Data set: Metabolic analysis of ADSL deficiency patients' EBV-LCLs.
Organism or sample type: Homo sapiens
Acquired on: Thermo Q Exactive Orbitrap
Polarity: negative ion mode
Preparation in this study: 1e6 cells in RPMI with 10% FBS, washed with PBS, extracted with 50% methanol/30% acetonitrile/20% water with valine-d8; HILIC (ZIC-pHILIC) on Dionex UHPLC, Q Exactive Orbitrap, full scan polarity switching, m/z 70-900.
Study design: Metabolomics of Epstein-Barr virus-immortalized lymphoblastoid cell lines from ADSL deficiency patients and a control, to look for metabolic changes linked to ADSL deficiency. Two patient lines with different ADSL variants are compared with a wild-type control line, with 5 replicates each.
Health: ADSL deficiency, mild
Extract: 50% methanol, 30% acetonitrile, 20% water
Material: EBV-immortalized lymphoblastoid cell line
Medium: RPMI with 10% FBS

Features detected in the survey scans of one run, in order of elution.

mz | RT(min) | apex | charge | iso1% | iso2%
196.867 | 2.24 | 2.3e5 | - | - | -
200.129 | 2.24 | 7.7e4 | - | - | -
207.830 | 2.24 | 6.8e4 | - | - | -
290.030 | 2.24 | 6.5e4 | - | - | -
99.082 | 2.24 | 6.3e4 | - | - | -
203.056 | 2.24 | 5.8e4 | - | - | -
73.030 | 2.26 | 5.3e5 | - | - | -
166.957 | 2.26 | 2.5e5 | - | - | -
92.996 | 2.26 | 1.2e5 | - | - | -
135.971 | 2.26 | 1.2e5 | - | - | -
191.083 | 2.26 | 5.2e4 | - | - | -
194.869 | 2.28 | 2.8e5 | - | - | -
223.798 | 2.28 | 1.0e5 | - | - | -
149.061 | 2.28 | 9.5e4 | - | - | -
264.161 | 2.28 | 8.4e4 | - | - | -
221.801 | 2.28 | 7.5e4 | - | - | -
116.960 | 2.28 | 6.9e4 | - | - | -
279.124 | 2.28 | 6.0e4 | - | - | -
229.108 | 2.28 | 5.8e4 | - | - | -
295.228 | 2.28 | 5.7e4 | - | - | -
209.082 | 2.28 | 5.3e4 | - | - | -
192.067 | 2.30 | 2.6e5 | - | - | -
125.900 | 2.30 | 2.6e5 | - | - | -
205.832 | 2.30 | 1.7e5 | - | - | -
149.097 | 2.30 | 1.6e5 | - | - | -
203.834 | 2.30 | 1.6e5 | - | - | -
231.087 | 2.30 | 1.5e5 | - | - | -
222.765 | 2.30 | 1.4e5 | - | - | -
75.026 | 2.30 | 1.2e5 | - | - | -
109.041 | 2.30 | 1.2e5 | - | - | -
158.082 | 2.30 | 1.0e5 | - | - | -
162.903 | 2.30 | 9.8e4 | - | - | -
169.051 | 2.30 | 8.6e4 | - | - | -
217.083 | 2.30 | 7.7e4 | - | - | -
136.863 | 2.30 | 7.6e4 | - | - | -
377.984 | 2.30 | 7.2e4 | - | - | -
235.954 | 2.30 | 7.1e4 | - | - | -
353.050 | 2.30 | 7.0e4 | - | - | -
75.028 | 2.30 | 6.5e4 | - | - | -
219.161 | 2.30 | 5.6e4 | - | - | -
186.114 | 2.32 | 2.8e5 | - | - | -
178.051 | 2.32 | 2.5e5 | - | - | -
334.897 | 2.32 | 2.2e5 | - | - | -
400.868 | 2.32 | 1.8e5 | - | - | -
115.001 | 2.32 | 1.6e5 | - | - | -
176.039 | 2.32 | 1.3e5 | - | - | -
124.002 | 2.32 | 8.9e4 | - | - | -
139.976 | 2.32 | 8.6e4 | - | - | -
186.974 | 2.32 | 8.5e4 | - | - | -
176.976 | 2.32 | 8.0e4 | - | - | -
268.925 | 2.32 | 7.9e4 | - | - | -
242.104 | 2.32 | 7.9e4 | - | - | -
123.045 | 2.32 | 6.9e4 | - | - | -
244.906 | 2.32 | 6.6e4 | - | - | -
144.975 | 2.34 | 4.5e5 | - | - | -
107.934 | 2.34 | 2.5e5 | - | - | -
154.947 | 2.34 | 2.1e5 | - | - | -
232.925 | 2.34 | 1.5e5 | - | - | -
140.978 | 2.34 | 1.4e5 | - | - | -
71.012 | 2.34 | 1.4e5 | - | - | -
174.955 | 2.34 | 1.0e5 | - | - | -
280.983 | 2.34 | 9.0e4 | - | - | -
72.009 | 2.34 | 7.4e4 | - | - | -
228.932 | 2.36 | 5.3e5 | - | - | -
122.968 | 2.36 | 2.7e5 | - | - | -
294.904 | 2.36 | 2.4e5 | - | - | -
312.915 | 2.36 | 1.4e5 | - | - | -
195.906 | 2.36 | 1.1e5 | - | - | -
146.966 | 2.36 | 9.2e4 | - | - | -
163.113 | 2.36 | 7.4e4 | - | - | -
76.988 | 2.36 | 7.3e4 | - | - | -
312.012 | 2.38 | 8.9e4 | - | - | -
123.057 | 2.38 | 6.3e4 | - | - | -
252.169 | 2.38 | 5.5e4 | - | - | -
76.970 | 2.41 | 2.6e5 | - | - | -
74.956 | 2.41 | 5.8e4 | - | - | -
847.593 | 2.43 | 1.5e5 | - | - | -
131.013 | 2.43 | 8.0e4 | - | - | -
112.052 | 2.43 | 6.7e4 | - | - | -
221.150 | 2.45 | 1.1e5 | - | - | -
793.545 | 2.45 | 1.1e5 | - | - | -
244.171 | 2.45 | 8.7e4 | - | - | -
266.741 | 2.45 | 8.4e4 | - | - | -
219.190 | 2.45 | 6.2e4 | - | - | -
136.040 | 2.45 | 4.6e4 | - | - | -
118.005 | 2.47 | 7.8e4 | - | - | -
743.544 | 2.47 | 5.8e4 | - | - | -
99.082 | 2.47 | 5.5e4 | - | - | -
100.004 | 2.47 | 5.3e4 | - | - | -
191.108 | 2.47 | 5.2e4 | - | - | -
184.968 | 2.49 | 3.1e5 | - | - | -
795.561 | 2.49 | 9.9e4 | - | - | -
204.913 | 2.49 | 6.7e4 | - | - | -
213.150 | 2.49 | 6.4e4 | - | - | -
200.174 | 2.49 | 5.4e4 | - | - | -
887.566 | 2.49 | 5.0e4 | - | - | -
698.559 | 2.49 | 4.8e4 | - | - | -
199.007 | 2.51 | 2.8e5 | - | - | -
219.187 | 2.51 | 1.4e5 | - | - | -
219.167 | 2.51 | 1.2e5 | - | - | -
444.200 | 2.51 | 1.2e5 | - | - | -
305.176 | 2.51 | 9.2e4 | - | - | -
268.740 | 2.51 | 8.4e4 | - | - | -
328.156 | 2.51 | 8.3e4 | - | - | -
336.147 | 2.51 | 7.1e4 | - | - | -
346.872 | 2.51 | 7.0e4 | - | - | -
141.067 | 2.53 | 5.1e5 | - | - | -
763.563 | 2.53 | 2.5e5 | 1 | 52 | -
164.083 | 2.53 | 2.3e5 | - | - | -
307.167 | 2.53 | 2.3e5 | - | - | -
337.907 | 2.53 | 1.6e5 | - | - | -
262.145 | 2.53 | 1.5e5 | - | - | -
860.611 | 2.53 | 1.1e5 | - | - | -
221.082 | 2.53 | 8.9e4 | - | - | -
342.135 | 2.53 | 7.0e4 | - | - | -
873.673 | 2.53 | 6.6e4 | - | - | -
333.092 | 2.53 | 4.6e4 | - | - | -
238.109 | 2.55 | 4.9e5 | - | - | -
132.930 | 2.55 | 4.6e5 | - | - | -
116.935 | 2.55 | 4.6e5 | - | - | -
214.833 | 2.55 | 4.5e5 | - | - | -
212.835 | 2.55 | 4.3e5 | - | - | -
248.080 | 2.55 | 3.1e5 | - | - | -
242.176 | 2.55 | 3.1e5 | - | - | -
152.072 | 2.55 | 2.7e5 | - | - | -
381.204 | 2.55 | 1.6e5 | - | - | -
216.831 | 2.55 | 1.6e5 | - | - | -
386.183 | 2.55 | 1.5e5 | - | - | -
183.078 | 2.55 | 1.5e5 | - | - | -
127.897 | 2.55 | 1.4e5 | - | - | -
203.869 | 2.55 | 1.4e5 | - | - | -
193.051 | 2.55 | 1.3e5 | - | - | -
225.077 | 2.55 | 1.3e5 | - | - | -
325.156 | 2.55 | 1.2e5 | - | - | -
152.986 | 2.55 | 1.2e5 | - | - | -
183.103 | 2.55 | 1.2e5 | - | - | -
330.172 | 2.55 | 1.1e5 | - | - | -
351.145 | 2.55 | 9.9e4 | - | - | -
673.482 | 2.55 | 9.9e4 | - | - | -
214.071 | 2.55 | 9.3e4 | - | - | -
349.166 | 2.55 | 9.1e4 | - | - | -
210.114 | 2.55 | 8.0e4 | - | - | -
254.104 | 2.55 | 7.8e4 | - | - | -
323.150 | 2.55 | 7.5e4 | - | - | -
213.077 | 2.57 | 5.0e5 | - | - | -
436.284 | 2.57 | 4.4e5 | - | - | -
556.326 | 2.57 | 4.0e5 | - | - | -
245.103 | 2.57 | 3.9e5 | - | - | -
260.129 | 2.57 | 3.8e5 | - | - | -
236.093 | 2.57 | 3.6e5 | - | - | -
241.072 | 2.57 | 3.1e5 | - | - | -
125.900 | 2.57 | 3.0e5 | - | - | -
227.093 | 2.57 | 2.9e5 | - | - | -
155.071 | 2.57 | 2.6e5 | - | - | -
155.035 | 2.57 | 2.5e5 | - | - | -
223.109 | 2.57 | 2.5e5 | - | - | -
211.061 | 2.57 | 2.4e5 | - | - | -
110.025 | 2.57 | 2.2e5 | - | - | -
584.358 | 2.57 | 2.2e5 | - | - | -
247.119 | 2.57 | 2.2e5 | - | - | -
464.315 | 2.57 | 2.1e5 | - | - | -
257.103 | 2.57 | 1.9e5 | - | - | -
131.071 | 2.57 | 1.9e5 | - | - | -
269.103 | 2.57 | 1.9e5 | - | - | -
397.199 | 2.57 | 1.8e5 | - | - | -
313.130 | 2.57 | 1.7e5 | - | - | -
224.093 | 2.57 | 1.7e5 | - | - | -
299.150 | 2.57 | 1.7e5 | - | - | -
269.140 | 2.57 | 1.7e5 | - | - | -
199.098 | 2.57 | 1.6e5 | - | - | -
283.119 | 2.57 | 1.6e5 | - | - | -
267.124 | 2.57 | 1.5e5 | - | - | -
187.098 | 2.57 | 1.5e5 | - | - | -
297.135 | 2.57 | 1.5e5 | - | - | -
255.088 | 2.57 | 1.4e5 | - | - | -
183.066 | 2.57 | 1.3e5 | - | - | -
239.093 | 2.57 | 1.3e5 | - | - | -
94.030 | 2.57 | 1.3e5 | - | - | -
258.113 | 2.57 | 1.2e5 | - | - | -
259.083 | 2.57 | 1.2e5 | - | - | -
197.082 | 2.57 | 1.2e5 | - | - | -
259.119 | 2.57 | 1.2e5 | - | - | -
287.114 | 2.57 | 1.2e5 | - | - | -
283.155 | 2.57 | 1.2e5 | - | - | -
255.124 | 2.57 | 1.2e5 | - | - | -
241.108 | 2.57 | 1.2e5 | - | - | -
253.108 | 2.57 | 1.1e5 | - | - | -
273.098 | 2.57 | 1.1e5 | - | - | -
180.067 | 2.57 | 1.1e5 | - | - | -
211.098 | 2.57 | 1.1e5 | - | - | -
159.103 | 2.57 | 1.1e5 | - | - | -
300.120 | 2.57 | 1.1e5 | - | - | -
227.129 | 2.57 | 1.1e5 | - | - | -
281.140 | 2.57 | 1.1e5 | - | - | -
243.124 | 2.57 | 1.1e5 | - | - | -
165.056 | 2.57 | 1.1e5 | - | - | -
181.087 | 2.57 | 1.0e5 | - | - | -
167.071 | 2.57 | 1.0e5 | - | - | -
145.087 | 2.57 | 1.0e5 | - | - | -
285.098 | 2.57 | 9.9e4 | - | - | -
139.076 | 2.57 | 9.8e4 | - | - | -
285.135 | 2.57 | 9.8e4 | - | - | -
301.130 | 2.57 | 9.7e4 | - | - | -
238.122 | 2.57 | 9.4e4 | - | - | -
311.114 | 2.57 | 9.3e4 | - | - | -
209.082 | 2.57 | 8.8e4 | - | - | -
151.076 | 2.57 | 8.5e4 | - | - | -
299.114 | 2.57 | 8.5e4 | - | - | -
153.056 | 2.57 | 8.4e4 | - | - | -
171.031 | 2.57 | 8.2e4 | - | - | -
167.035 | 2.57 | 8.0e4 | - | - | -
307.156 | 2.57 | 7.6e4 | - | - | -
223.098 | 2.57 | 7.6e4 | - | - | -
261.113 | 2.57 | 7.5e4 | - | - | -
265.109 | 2.57 | 7.4e4 | - | - | -
177.077 | 2.57 | 7.4e4 | - | - | -
295.119 | 2.57 | 7.3e4 | - | - | -
213.114 | 2.57 | 7.1e4 | - | - | -
309.135 | 2.57 | 7.1e4 | - | - | -
193.087 | 2.57 | 6.7e4 | - | - | -
140.035 | 2.57 | 6.5e4 | - | - | -
337.167 | 2.57 | 6.4e4 | - | - | -
279.124 | 2.57 | 6.1e4 | - | - | -
156.067 | 2.59 | 4.6e5 | - | - | -
188.093 | 2.59 | 4.4e5 | - | - | -
187.061 | 2.59 | 4.3e5 | - | - | -
454.112 | 2.59 | 4.3e5 | - | - | -
143.035 | 2.59 | 4.3e5 | - | - | -
231.088 | 2.59 | 4.1e5 | - | - | -
127.040 | 2.59 | 3.8e5 | - | - | -
215.093 | 2.59 | 3.8e5 | - | - | -
99.057 | 2.59 | 3.5e5 | - | - | -
133.992 | 2.59 | 3.4e5 | - | - | -
145.051 | 2.59 | 3.4e5 | - | - | -
226.109 | 2.59 | 3.3e5 | - | - | -
177.023 | 2.59 | 3.3e5 | - | - | -
201.077 | 2.59 | 3.3e5 | - | - | -
170.082 | 2.59 | 2.9e5 | - | - | -
159.066 | 2.59 | 2.9e5 | - | - | -
158.082 | 2.59 | 2.9e5 | - | - | -
134.047 | 2.59 | 2.8e5 | - | - | -
185.046 | 2.59 | 2.8e5 | - | - | -
226.552 | 2.59 | 2.6e5 | - | - | -
99.009 | 2.59 | 2.5e5 | - | - | -
243.087 | 2.59 | 2.5e5 | - | - | -
217.072 | 2.59 | 2.5e5 | - | - | -
203.056 | 2.59 | 2.1e5 | - | - | -
233.103 | 2.59 | 1.9e5 | - | - | -
229.072 | 2.59 | 1.8e5 | - | - | -
166.051 | 2.59 | 1.8e5 | - | - | -
133.087 | 2.59 | 1.8e5 | - | - | -
184.062 | 2.59 | 1.5e5 | - | - | -
145.014 | 2.59 | 1.5e5 | - | - | -
174.077 | 2.59 | 1.5e5 | - | - | -
111.045 | 2.59 | 1.4e5 | - | - | -
217.108 | 2.59 | 1.4e5 | - | - | -
229.108 | 2.59 | 1.4e5 | - | - | -
169.051 | 2.59 | 1.3e5 | - | - | -
215.056 | 2.59 | 1.3e5 | - | - | -
271.119 | 2.59 | 1.3e5 | - | - | -
207.088 | 2.59 | 1.3e5 | - | - | -
203.093 | 2.59 | 1.2e5 | - | - | -
189.077 | 2.59 | 1.1e5 | - | - | -
141.056 | 2.59 | 1.1e5 | - | - | -
247.082 | 2.59 | 1.1e5 | - | - | -
125.061 | 2.59 | 1.1e5 | - | - | -
126.056 | 2.59 | 1.0e5 | - | - | -
172.062 | 2.59 | 9.6e4 | - | - | -
125.025 | 2.59 | 9.2e4 | - | - | -
242.104 | 2.59 | 8.8e4 | - | - | -
315.145 | 2.59 | 8.4e4 | - | - | -
347.150 | 2.59 | 7.9e4 | - | - | -
316.140 | 2.59 | 7.4e4 | - | - | -
154.051 | 2.59 | 7.3e4 | - | - | -
189.041 | 2.59 | 7.2e4 | - | - | -
200.093 | 2.59 | 6.9e4 | - | - | -
123.045 | 2.59 | 6.9e4 | - | - | -
133.066 | 2.59 | 6.6e4 | - | - | -
267.160 | 2.59 | 5.7e4 | - | - | -
197.155 | 2.59 | 5.6e4 | - | - | -
179.071 | 2.59 | 5.5e4 | - | - | -
483.263 | 2.61 | 5.2e5 | 2 | 49 | -
470.255 | 2.61 | 3.1e5 | 2 | 55 | -
162.023 | 2.61 | 2.9e5 | - | - | -
103.040 | 2.61 | 2.8e5 | - | - | -
481.248 | 2.61 | 2.1e5 | - | - | -
93.046 | 2.61 | 2.0e5 | - | - | -
201.088 | 2.61 | 1.5e5 | - | - | -
159.030 | 2.61 | 1.5e5 | - | - | -
175.061 | 2.61 | 1.2e5 | - | - | -
495.263 | 2.61 | 1.1e5 | - | - | -
457.247 | 2.61 | 1.1e5 | - | - | -
494.255 | 2.61 | 9.5e4 | - | - | -
96.960 | 2.61 | 7.2e4 | - | - | -
136.040 | 2.61 | 5.1e4 | - | - | -
172.098 | 2.63 | 3.3e5 | - | - | -
132.868 | 2.63 | 2.5e5 | - | - | -
114.056 | 2.63 | 1.5e5 | - | - | -
154.015 | 2.63 | 5.9e4 | - | - | -
178.815 | 2.66 | 4.1e5 | - | - | -
180.813 | 2.66 | 1.9e5 | - | - | -
114.936 | 2.66 | 1.6e5 | - | - | -
213.053 | 2.66 | 7.6e4 | - | - | -
113.036 | 2.66 | 7.2e4 | - | - | -
94.992 | 2.66 | 6.0e4 | - | - | -
99.926 | 2.66 | 4.3e4 | - | - | -
176.817 | 2.68 | 2.6e5 | - | - | -
230.986 | 2.68 | 4.6e4 | - | - | -
258.782 | 2.68 | 4.2e4 | - | - | -
281.003 | 2.68 | 4.1e4 | - | - | -
150.056 | 2.70 | 8.7e4 | - | - | -
198.023 | 2.70 | 4.6e4 | - | - | -
254.698 | 2.72 | 7.7e4 | - | - | -
186.041 | 2.72 | 5.6e4 | - | - | -
219.190 | 2.72 | 5.2e4 | - | - | -
148.040 | 2.72 | 4.7e4 | - | - | -
252.088 | 2.74 | 7.1e4 | - | - | -
94.993 | 2.74 | 6.2e4 | - | - | -
168.999 | 2.74 | 5.0e4 | - | - | -
271.228 | 2.74 | 4.7e4 | - | - | -
200.002 | 2.76 | 4.9e4 | - | - | -
244.171 | 2.76 | 4.7e4 | - | - | -
225.088 | 2.76 | 4.4e4 | - | - | -
179.035 | 2.78 | 2.4e5 | - | - | -
281.099 | 2.78 | 1.8e5 | - | - | -
298.030 | 2.78 | 6.1e4 | - | - | -
267.233 | 2.78 | 4.3e4 | - | - | -
297.135 | 2.78 | 4.2e4 | - | - | -
160.849 | 2.80 | 5.9e4 | - | - | -
78.919 | 2.82 | 2.4e5 | - | - | -
125.900 | 2.82 | 2.3e5 | - | - | -
392.070 | 2.82 | 6.1e4 | - | - | -
162.077 | 2.85 | 3.0e5 | - | - | -
240.086 | 2.85 | 9.9e4 | - | - | -
300.028 | 2.87 | 5.4e4 | - | - | -
110.976 | 2.89 | 1.8e5 | - | - | -
346.872 | 2.91 | 5.1e4 | - | - | -
88.012 | 2.95 | 5.4e4 | - | - | -
76.970 | 2.97 | 2.6e5 | - | - | -
125.900 | 2.97 | 2.3e5 | - | - | -
269.213 | 2.97 | 8.2e4 | - | - | -
88.041 | 2.99 | 1.9e5 | - | - | -
312.915 | 2.99 | 1.2e5 | - | - | -
268.925 | 2.99 | 8.6e4 | - | - | -
219.141 | 2.99 | 6.6e4 | - | - | -
222.915 | 2.99 | 5.5e4 | - | - | -
163.077 | 2.99 | 5.4e4 | - | - | -
94.971 | 2.99 | 4.1e4 | - | - | -
144.067 | 3.01 | 1.6e5 | - | - | -
144.030 | 3.01 | 5.5e4 | - | - | -
298.047 | 3.01 | 5.3e4 | - | - | -
219.143 | 3.01 | 5.1e4 | - | - | -
225.113 | 3.01 | 4.1e4 | - | - | -
206.950 | 3.06 | 1.3e5 | - | - | -
121.066 | 3.06 | 4.8e4 | - | - | -
244.906 | 3.08 | 7.8e4 | - | - | -
148.007 | 3.08 | 7.6e4 | - | - | -
149.024 | 3.08 | 4.4e4 | - | - | -
136.040 | 3.08 | 4.2e4 | - | - | -
193.051 | 3.08 | 4.2e4 | - | - | -
219.158 | 3.08 | 4.2e4 | - | - | -
78.919 | 3.10 | 2.1e5 | - | - | -
114.936 | 3.10 | 1.3e5 | - | - | -
94.977 | 3.10 | 4.7e4 | - | - | -
154.037 | 3.10 | 4.2e4 | - | - | -
197.155 | 3.10 | 4.2e4 | - | - | -
90.971 | 3.12 | 2.0e5 | - | - | -
118.051 | 3.12 | 7.0e4 | - | - | -
310.878 | 3.12 | 5.4e4 | - | - | -
207.830 | 3.12 | 5.2e4 | - | - | -
163.113 | 3.12 | 4.4e4 | - | - | -
158.046 | 3.12 | 4.3e4 | - | - | -
76.970 | 3.14 | 2.7e5 | - | - | -
125.900 | 3.14 | 2.1e5 | - | - | -
82.954 | 3.14 | 1.7e5 | - | - | -
134.973 | 3.14 | 5.2e4 | - | - | -
348.014 | 3.14 | 4.7e4 | - | - | -
329.086 | 3.16 | 1.1e5 | - | - | -
180.042 | 3.16 | 5.6e4 | - | - | -
168.014 | 3.16 | 5.6e4 | - | - | -
346.016 | 3.16 | 5.5e4 | - | - | -
252.884 | 3.18 | 1.2e5 | - | - | -
266.090 | 3.18 | 9.9e4 | - | - | -
183.139 | 3.18 | 4.8e4 | - | - | -
228.932 | 3.20 | 5.1e5 | - | - | -
334.897 | 3.20 | 2.3e5 | - | - | -
294.904 | 3.20 | 2.3e5 | - | - | -
272.884 | 3.20 | 9.5e4 | - | - | -
243.081 | 3.20 | 7.1e4 | - | - | -
167.021 | 3.20 | 5.8e4 | - | - | -
84.951 | 3.20 | 5.2e4 | - | - | -
162.960 | 3.23 | 5.4e5 | - | - | -
182.054 | 3.23 | 1.2e5 | - | - | -
108.022 | 3.23 | 9.5e4 | - | - | -
139.976 | 3.23 | 6.4e4 | - | - | -
94.990 | 3.23 | 5.1e4 | - | - | -
190.072 | 3.25 | 2.6e5 | - | - | -
232.925 | 3.25 | 2.5e5 | - | - | -
196.029 | 3.25 | 2.2e5 | - | - | -
307.112 | 3.25 | 1.6e5 | - | - | -
